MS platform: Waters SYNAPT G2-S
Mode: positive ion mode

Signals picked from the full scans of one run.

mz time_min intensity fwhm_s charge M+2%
698.258 9.24 5.4e2 4 - -
146.044 9.24 5.3e2 9 - -
656.294 9.24 4.6e2 8 - -
204.032 9.24 4.0e2 13 - -
238.037 9.26 9.5e2 5 - -
305.144 9.26 4.7e2 8 - -
313.014 9.26 4.0e2 6 - -
341.046 9.27 1.4e3 5 1 -
296.097 9.27 1.0e3 14 - -
371.008 9.29 8.4e2 5 - -
250.037 9.29 7.3e2 13 - -
526.124 9.31 2.1e3 10 1 -
275.159 9.31 9.0e2 15 - -
472.165 9.31 8.0e2 10 - -
273.143 9.31 7.6e2 15 - -
398.069 9.31 5.2e2 7 - -
462.180 9.31 4.5e2 14 - -
454.154 9.32 7.4e2 10 1 -
472.157 9.32 6.8e2 8 - -
293.170 9.32 5.0e2 12 - -
616.247 9.32 4.8e2 5 - -
331.147 9.32 4.1e2 20 - -
210.112 9.34 1.0e3 23 - -
304.161 9.36 1.8e3 6 1 -
335.155 9.36 8.8e2 10 1 -
236.149 9.36 5.5e2 16 - -
283.138 9.38 5.6e2 6 - -
424.181 9.38 4.4e2 13 - -
202.017 9.38 4.1e2 4 - -
221.011 9.38 4.0e2 8 - -
341.046 9.39 1.9e3 6 - -
126.055 9.39 1.7e3 43 - -
238.038 9.39 7.7e2 4 - -
292.158 9.39 6.8e2 17 - -
442.190 9.39 5.7e2 7 - -
205.154 9.41 1.8e3 14 1 -
189.134 9.41 9.6e2 15 - -
616.254 9.41 9.2e2 10 1 -
156.065 9.41 8.9e2 31 - -
276.155 9.41 6.6e2 14 - -
